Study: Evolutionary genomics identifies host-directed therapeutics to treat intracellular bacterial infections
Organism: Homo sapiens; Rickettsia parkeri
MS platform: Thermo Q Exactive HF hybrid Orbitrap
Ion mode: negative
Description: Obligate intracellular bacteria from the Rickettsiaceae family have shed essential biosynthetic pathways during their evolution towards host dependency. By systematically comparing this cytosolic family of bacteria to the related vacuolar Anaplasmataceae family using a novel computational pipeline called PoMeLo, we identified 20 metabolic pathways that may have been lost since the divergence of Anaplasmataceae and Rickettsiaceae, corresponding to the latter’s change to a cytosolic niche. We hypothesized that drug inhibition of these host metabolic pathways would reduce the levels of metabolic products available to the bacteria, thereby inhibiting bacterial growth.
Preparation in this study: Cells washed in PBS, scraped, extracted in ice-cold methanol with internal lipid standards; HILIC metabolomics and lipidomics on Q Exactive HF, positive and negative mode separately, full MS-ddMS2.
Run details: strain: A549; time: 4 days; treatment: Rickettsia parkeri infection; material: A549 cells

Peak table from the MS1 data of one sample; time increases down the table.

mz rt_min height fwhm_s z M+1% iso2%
1502.1169 6.03 1.3e6 5 1 95 -
798.3680 6.03 8.2e5 4 1 45 -
1512.1272 6.03 2.4e5 6 1 55 -
1442.0590 6.04 3.9e5 5 1 79 -
781.3529 6.04 3.8e5 4 - - -
839.6015 6.05 3.2e5 7 - - -
1434.0552 6.06 1.2e6 4 1 91 50
1504.1248 6.06 6.5e5 4 1 38 -
562.5206 6.06 3.9e5 5 - - -
810.4052 6.06 2.9e5 3 - - -
854.4311 6.06 2.5e5 5 - - -
798.5279 6.06 2.3e5 5 - - -
665.5371 6.06 1.9e5 7 - - -
686.5136 6.06 1.9e6 5 - - -
917.6143 6.06 1.4e6 6 1 63 18
608.5267 6.06 1.3e6 5 1 38 -
852.6129 6.06 1.1e6 6 - - -
1528.1300 6.06 6.3e5 6 1 103 50
591.5729 6.06 3.9e5 4 - - -
688.5220 6.06 2.7e5 6 - - -
625.5144 6.06 2.5e5 3 - - -
606.4741 6.06 2.4e5 9 - - -
605.5273 6.07 5.5e5 5 - - -
720.3350 6.07 5.2e5 5 - - -
765.3579 6.07 3.4e5 4 - - -
703.5513 6.07 2.7e5 8 - - -
1468.0714 6.07 2.7e5 5 1 105 -
782.3719 6.08 1.0e6 5 1 37 -
1460.0700 6.08 7.9e5 4 1 81 51
1579.1520 6.08 6.7e5 3 - - -
768.3576 6.08 6.5e5 4 - - -
848.5428 6.08 3.1e5 6 - - -
637.4693 6.08 2.1e5 3 - - -
1552.1304 6.09 1.3e6 4 1 86 59
1135.7199 6.09 3.3e5 6 - - -
725.5699 6.09 2.3e5 2 - - -
744.4562 6.09 2.0e5 5 - - -
766.1542 6.09 6.3e5 6 1 49 -
766.9030 6.09 4.5e5 5 - - -
667.3112 6.09 3.2e5 4 - - -
760.6284 6.09 2.8e5 4 - - -
721.3407 6.09 2.1e5 4 - - -
283.2556 6.09 2.1e5 5 - - -
1578.1500 6.10 4.5e5 5 - - -
1492.0757 6.10 4.2e5 5 1 110 49
1540.1330 6.10 2.3e5 5 1 144 -
766.9414 6.11 5.5e5 4 1 50 -
769.3587 6.11 3.4e5 5 - - -
849.5461 6.11 2.4e5 4 - - -
824.5439 6.11 2.2e5 6 - - -
1518.0881 6.11 2.1e5 6 1 109 -
759.5687 6.12 4.8e5 5 1 47 -
878.6302 6.12 4.5e5 5 1 75 -
1580.1562 6.12 2.5e5 5 - - -
829.5417 6.12 2.1e5 3 - - -
746.5517 6.13 3.3e5 6 - - -
1514.1376 6.14 3.1e5 5 - - -
864.6132 6.14 2.7e5 9 - - -
471.3844 6.15 3.2e5 4 - - -
604.4593 6.15 1.5e6 4 1 34 -
1486.1191 6.15 1.4e6 2 1 90 -
811.5986 6.15 5.2e5 10 1 55 -
529.4625 6.15 4.8e5 6 - - -
530.4663 6.15 2.8e5 5 - - -
742.1754 6.15 2.4e5 6 - - -
771.4620 6.15 2.0e5 4 - - -
578.5271 6.16 1.7e6 5 - - -
1538.1464 6.16 3.8e5 6 1 73 -
943.6288 6.16 3.0e5 12 - - -
1562.1511 6.16 2.9e5 8 1 90 -
1482.9032 6.16 2.9e5 4 - - -
1546.1748 6.16 2.0e5 3 1 70 -
785.5823 6.17 1.1e6 5 1 49 -
1462.1222 6.17 6.9e5 5 1 104 47
794.5614 6.17 6.0e5 7 - - -
1509.1661 6.17 3.1e5 4 - - -
722.5148 6.17 2.7e5 6 - - -
841.5785 6.17 1.9e5 8 - - -
598.5171 6.17 1.1e6 4 1 41 -
535.5206 6.17 3.8e5 5 1 43 -
894.6239 6.17 3.7e5 5 1 49 -
880.6452 6.17 3.4e5 5 - - -
728.5585 6.17 3.4e5 4 1 62 -
1282.0687 6.17 2.8e5 4 1 100 -
704.5244 6.17 2.8e5 5 - - -
1548.1891 6.17 2.7e5 5 1 93 -
1436.1048 6.17 2.5e5 3 1 124 -
770.9606 6.17 2.1e5 3 - - -
761.5823 6.18 1.8e6 5 1 43 12
712.5298 6.18 1.0e6 16 - - -
601.5169 6.18 1.0e6 4 1 52 -
1523.1809 6.18 4.7e5 3 1 93 -
574.4975 6.18 3.9e5 3 1 38 -
826.3995 6.18 3.9e5 4 - - -
1499.1834 6.18 2.7e5 3 - - -
619.5536 6.18 2.5e5 4 - - -
872.2631 6.18 2.3e5 3 - - -
649.5077 6.19 8.7e5 10 - - -
579.5309 6.19 7.5e5 6 - - -
652.5143 6.19 5.1e5 4 - - -
705.5648 6.19 3.8e5 7 - - -
1261.0558 6.19 3.1e5 3 1 75 -
837.6134 6.19 3.1e5 5 - - -
571.4979 6.19 2.7e5 3 - - -
1518.1128 6.19 2.4e5 5 - - -
1483.9079 6.19 2.2e5 4 - - -
1508.1622 6.19 2.2e5 3 - - -
1494.1221 6.20 5.1e5 5 - - -
637.4694 6.20 3.9e5 4 1 54 -
812.3832 6.20 3.4e5 5 - - -
810.4037 6.20 3.0e5 4 - - -
730.3968 6.20 2.2e5 4 - - -
681.5673 6.20 2.1e5 28 - - -
538.5204 6.20 1.3e6 4 1 46 -
1264.0555 6.20 8.0e5 4 1 80 38
762.5457 6.20 6.9e5 5 1 55 -
622.5428 6.20 5.4e5 5 1 28 -
1500.0776 6.20 3.4e5 3 1 108 69
796.3885 6.20 2.5e5 3 - - -
1485.1661 6.20 2.1e5 4 - - -
1535.1802 6.20 2.1e5 3 - - -
838.5976 6.21 1.4e6 5 1 64 -
704.5603 6.21 5.5e5 5 - - -
1469.0824 6.21 5.5e5 5 - - -
800.5609 6.21 3.4e5 7 1 56 -
650.5108 6.21 2.9e5 9 - - -
1519.1021 6.21 2.8e5 5 - - -
787.5320 6.21 2.0e5 4 - - -
1444.1128 6.22 9.9e5 4 1 107 47
834.6149 6.22 5.2e5 5 - - -
1495.1255 6.22 4.8e5 5 - - -
1279.8244 6.22 4.1e5 3 1 84 -
909.5806 6.22 2.4e5 6 - - -
806.5329 6.22 2.2e5 7 - - -
1450.0637 6.23 9.7e5 4 1 100 50
301.7901 6.23 9.1e5 14 - - -
1525.1984 6.23 5.3e5 4 1 49 -
1520.1411 6.23 5.0e5 4 1 117 -
1510.1807 6.23 3.4e5 3 - - -
725.6080 6.23 3.0e5 4 - - -
566.5161 6.24 6.7e5 4 1 42 -
1476.0795 6.24 4.3e5 4 1 92 47
728.5433 6.24 3.0e5 5 - - -
1590.2038 6.24 1.9e5 8 1 114 -
1488.1358 6.25 6.4e5 8 1 89 61
552.5003 6.25 4.0e5 4 - - -
605.4794 6.26 2.0e6 4 1 47 -
907.6384 6.26 2.7e5 4 - - -
730.5761 6.27 8.5e5 7 1 55 -
882.6237 6.27 8.0e5 6 1 56 -
588.4640 6.27 7.2e5 4 1 36 -
1533.1966 6.27 2.4e5 3 1 117 -
1492.9255 6.27 2.3e5 3 - - -
1574.2061 6.27 2.3e5 11 1 90 -
858.6233 6.28 1.6e6 10 1 54 -
1550.2106 6.28 1.5e6 5 1 97 51
591.4635 6.28 1.3e6 4 1 47 -
1496.1422 6.28 1.0e6 6 1 90 47
1536.1986 6.28 8.1e5 5 1 107 44
713.5328 6.28 5.2e5 16 - - -
750.6249 6.28 2.1e5 3 - - -
763.4651 6.29 2.0e5 4 - - -
607.4852 6.29 2.0e5 4 - - -
906.6364 6.29 2.7e5 5 - - -
896.6404 6.30 1.1e6 7 1 66 21
780.5558 6.30 1.1e6 6 1 49 15
1562.2103 6.30 3.4e5 4 1 108 47
782.3735 6.30 3.3e5 4 - - -
704.5240 6.30 3.0e5 4 1 65 -
1135.7624 6.30 3.0e5 4 2 96 -
1515.1546 6.30 2.5e5 8 - - -
886.6167 6.30 2.4e5 5 - - -
789.5916 6.30 2.3e5 3 - - -
794.3739 6.30 2.0e5 4 - - -
1466.9101 6.31 1.3e6 5 1 93 42
610.5420 6.31 9.6e5 5 1 46 8
1576.2254 6.31 6.2e5 4 1 92 37
762.9637 6.31 3.1e5 3 - - -
837.6141 6.31 2.3e5 7 - - -
807.5868 6.31 2.0e5 7 - - -
674.5137 6.32 1.5e6 5 1 51 -
596.5248 6.32 7.1e5 4 1 44 -
818.5762 6.32 5.7e5 4 1 54 -
762.5452 6.32 5.0e5 4 - - -
802.5615 6.32 3.7e5 7 - - -
756.5906 6.32 3.1e5 5 - - -
768.3573 6.32 2.6e5 4 1 42 -
593.5282 6.32 2.5e5 4 - - -
1290.8497 6.32 2.3e5 5 1 56 -
586.4977 6.32 2.1e5 3 - - -
841.5800 6.32 2.1e5 4 - - -
601.5169 6.32 5.9e5 4 1 46 -
613.5173 6.33 3.4e5 4 1 37 -
880.6452 6.34 7.6e5 5 1 49 -
1446.1294 6.34 6.3e5 5 1 90 48
1289.8470 6.34 2.8e5 5 - - -
574.4976 6.34 2.5e5 4 - - -
600.5487 6.34 2.0e5 4 - - -
822.2873 6.35 2.0e5 4 - - -
813.6140 6.35 1.4e6 7 - - -
1472.1441 6.35 1.3e6 4 1 95 50
265.1478 6.35 5.6e5 11 - - -
339.1997 6.35 5.5e5 7 - - -
866.6303 6.35 4.1e5 5 1 61 -
353.2002 6.35 2.1e5 4 - - -
1445.0806 6.35 2.0e5 4 - - -
794.2646 6.36 5.4e5 4 1 39 50
782.5313 6.36 4.1e5 4 1 53 -
592.5312 6.36 3.0e5 4 - - -
1540.1631 6.36 2.3e5 4 - - -
578.5169 6.36 2.2e5 3 - - -
894.6246 6.36 2.2e5 9 - - -
763.5240 6.36 2.1e5 5 - - -
801.2948 6.37 6.3e5 4 1 33 -
732.5466 6.37 5.7e5 5 - - -
821.2842 6.37 5.3e5 5 - - -
1432.0753 6.37 2.7e5 4 - - -
701.5885 6.37 2.3e5 3 - - -
508.3748 6.37 2.0e5 13 - - -
1522.1592 6.38 6.1e5 6 1 113 56
1470.0940 6.38 4.2e5 6 - - -
700.1803 6.38 3.7e5 3 1 49 -
885.5818 6.38 2.8e5 4 - - -
1032.8043 6.38 2.8e5 6 - - -
736.3665 6.38 1.9e5 4 - - -
699.5219 6.38 1.1e6 4 - - -
685.5060 6.38 8.1e5 4 1 53 -
301.7939 6.38 7.1e5 7 - - -
325.1841 6.38 6.6e5 10 - - -
1495.0940 6.38 2.7e5 7 - - -
473.2823 6.38 2.1e5 9 - - -
739.5489 6.39 1.4e6 8 - - -
682.5062 6.39 4.2e5 4 1 58 -
1444.0786 6.39 2.5e5 5 - - -
890.6401 6.39 1.9e5 4 - - -
754.5631 6.40 6.1e5 7 - - -
778.5995 6.40 4.0e5 7 1 48 -
1471.1010 6.40 3.8e5 5 - - -
1482.0962 6.40 2.3e5 5 - - -
1502.0944 6.41 1.4e6 4 1 115 60
1428.0803 6.41 6.6e5 5 1 104 52
853.6101 6.41 4.1e5 6 - - -
1562.1533 6.41 4.1e5 3 1 80 52
884.6378 6.41 3.6e5 7 - - -
493.3594 6.41 2.9e5 19 - - -
301.7843 6.41 2.1e5 7 - - -
1496.1320 6.41 4.1e5 2 - - -
1499.1581 6.41 3.6e5 5 - - -
1529.1123 6.41 3.0e5 4 - - -
935.5971 6.41 3.0e5 4 1 67 -
813.5429 6.41 2.7e5 6 - - -
310.2024 6.41 2.7e5 7 - - -
1548.1700 6.41 2.5e5 4 - - -
1101.7168 6.41 2.4e5 6 - - -
441.3949 6.41 2.2e5 5 - - -
1033.8074 6.41 2.0e5 6 - - -
672.4164 6.41 2.0e5 9 - - -
676.5281 6.42 8.5e5 6 1 58 -
712.5260 6.42 5.4e5 6 - - -
635.4896 6.42 5.1e5 5 - - -
1494.0910 6.42 4.0e5 5 - - -
708.5217 6.42 3.2e5 6 1 68 -
730.4405 6.42 2.2e5 11 - - -
632.4903 6.42 2.1e5 17 - - -
751.1771 6.42 2.0e5 4 - - -
728.5140 6.42 2.0e5 3 - - -
1483.0997 6.42 1.9e5 5 - - -
856.6458 6.43 1.4e6 5 1 48 -
843.6665 6.43 1.3e6 5 - - -
780.5556 6.43 1.1e6 6 1 62 -
1478.0952 6.43 1.0e6 4 1 79 51
1520.1086 6.43 3.6e5 4 1 101 -
832.5491 6.43 3.5e5 6 - - -
1082.8207 6.43 2.9e5 5 1 81 -
845.6680 6.43 2.4e5 4 - - -
1456.1001 6.43 2.0e5 9 - - -
674.3507 6.43 1.0e6 4 1 26 -
829.6488 6.43 8.1e5 5 - - -
711.5217 6.44 1.0e6 5 - - -
1512.1352 6.44 5.4e5 5 1 111 -
389.2911 6.44 4.1e5 337 - - -
1538.1514 6.45 3.8e5 7 1 83 -
796.3888 6.45 3.0e5 4 - - -
908.6410 6.45 2.2e5 6 1 58 -
817.6477 6.46 7.4e5 4 1 41 -
844.6671 6.46 6.7e5 5 - - -
803.6315 6.46 5.4e5 4 - - -
826.3991 6.46 3.9e5 4 1 36 -
292.1919 6.46 3.3e5 21 - - -
810.4047 6.46 2.7e5 4 - - -
726.6211 6.46 2.2e5 4 - - -
756.5558 6.46 1.7e6 9 - - -
842.6308 6.46 1.2e6 7 - - -
878.6291 6.46 3.4e5 5 1 85 -
1464.1340 6.46 2.5e5 3 1 53 -
758.5621 6.46 2.3e5 9 - - -
839.6292 6.46 2.0e5 4 - - -
803.5933 6.47 1.3e6 4 - - -
223.0279 6.47 4.2e5 4 - - -
1488.1358 6.47 4.1e5 6 1 134 -
239.0594 6.47 3.6e5 4 - - -
922.6555 6.47 2.7e5 12 1 70 -
731.3716 6.47 2.3e5 4 - - -
746.5717 6.47 2.1e5 5 - - -
734.3717 6.48 8.4e5 5 1 32 -
748.3874 6.49 9.7e5 5 1 35 -
757.5591 6.49 8.0e5 9 - - -
1514.1506 6.49 6.1e5 10 1 96 -
1594.2037 6.49 2.6e5 3 1 84 37
1490.1512 6.49 3.8e5 5 1 67 43
843.6257 6.49 2.0e5 3 - - -
928.6280 6.51 3.4e5 8 - - -
795.6358 6.51 1.9e5 5 - - -
852.6611 6.52 3.2e5 5 1 45 -
741.5617 6.52 2.3e5 7 - - -
778.5705 6.52 6.2e5 5 1 61 -
852.4504 6.52 2.9e5 7 - - -
773.5889 6.53 6.1e5 4 - - -
1516.1637 6.53 4.0e5 7 1 57 -
866.4666 6.53 3.5e5 7 - - -
599.4901 6.54 3.6e5 4 - - -
929.6308 6.55 2.0e5 8 - - -
1540.1648 6.55 5.1e5 8 1 69 -
914.6125 6.55 3.5e5 8 - - -
772.5868 6.56 7.8e5 6 - - -
866.6301 6.56 2.7e5 11 - - -
658.5067 6.57 3.9e5 5 1 35 -
338.1973 6.58 2.7e5 39 - - -
657.5107 6.58 2.4e5 4 - - -
808.3896 6.58 2.1e5 4 - - -
675.5213 6.59 1.2e6 5 1 43 -
611.4898 6.59 9.7e5 11 1 45 -
661.5054 6.59 5.5e5 5 1 52 -
880.6444 6.59 5.1e5 11 - - -
522.5255 6.59 3.0e5 5 - - -
795.5753 6.60 1.8e6 14 1 30 -
1538.1160 6.60 8.4e5 4 1 81 50
608.4904 6.60 7.0e5 7 1 27 -
851.5630 6.60 2.0e5 4 - - -
922.6566 6.60 2.0e5 5 - - -
867.6329 6.60 2.0e5 11 - - -
1496.1057 6.60 2.4e5 5 1 80 -
836.5442 6.60 1.9e5 4 - - -
1582.1786 6.61 6.8e5 4 1 109 54
850.5598 6.62 4.5e5 4 - - -
1164.7550 6.62 3.4e5 6 - - -
636.5196 6.63 2.7e5 7 - - -
764.5608 6.63 1.3e6 9 1 59 -
585.5218 6.63 1.3e6 3 1 34 -
558.5022 6.63 3.3e5 3 - - -
1566.1832 6.63 3.0e5 6 1 93 -
818.6295 6.64 1.2e6 6 1 54 -
1277.8470 6.64 3.1e5 4 1 63 -
940.6271 6.64 2.4e5 4 1 65 -
954.6440 6.64 2.1e5 4 - - -
634.5059 6.65 1.4e6 9 - - -
855.6247 6.65 9.8e5 11 - - -
816.6148 6.65 8.7e5 4 1 62 -
311.1686 6.65 7.7e5 5 1 24 -
684.5220 6.65 7.4e5 5 1 49 15
896.6415 6.65 5.3e5 4 1 55 -
654.4966 6.65 5.1e5 4 - - -
839.6300 6.65 4.7e5 3 - - -
1163.7511 6.65 4.3e5 5 - - -
798.5995 6.65 3.2e5 2 1 49 -
881.6458 6.65 3.2e5 12 - - -
678.5302 6.65 3.1e5 4 - - -
1590.1764 6.65 2.9e5 3 1 108 86
721.3329 6.65 2.9e5 9 1 53 -
297.1529 6.65 2.8e5 9 - - -
760.5141 6.65 2.8e5 6 - - -
796.6343 6.65 2.4e5 4 - - -
898.6561 6.66 1.5e6 11 1 60 20
830.6303 6.66 1.4e6 4 1 58 -
687.5211 6.66 1.4e6 4 1 48 20
600.5138 6.66 1.3e6 4 1 40 42
882.6628 6.66 1.1e6 5 1 50 -
607.5430 6.66 1.0e6 5 1 35 -
265.1478 6.66 7.8e5 5 1 16 -
714.3023 6.66 4.1e5 4 1 44 40
628.4804 6.66 2.8e5 4 1 63 -
855.6664 6.66 1.5e6 6 - - -
724.3310 6.66 1.1e6 5 1 46 12
884.6383 6.66 1.0e6 10 1 65 -
325.1842 6.66 6.9e5 7 1 21 -
868.6465 6.66 6.7e5 4 - - -
1542.1830 6.66 4.5e5 5 1 85 42
1532.1614 6.66 3.2e5 4 1 97 57
1540.1638 6.66 3.2e5 7 - - -
704.5121 6.66 2.6e5 4 - - -
598.5172 6.66 2.3e5 4 1 52 -
564.5359 6.67 7.5e5 5 - - -
1559.1826 6.67 6.4e5 4 1 63 21
1310.0976 6.67 5.2e5 4 1 79 -
1464.1033 6.67 2.5e5 3 1 84 -
1568.1965 6.68 2.4e5 7 1 67 -
854.6297 6.69 1.7e6 6 - - -
1522.1200 6.69 4.7e5 5 1 85 -
840.6146 6.69 1.1e6 5 1 54 -
608.5650 6.70 6.0e5 4 1 46 -
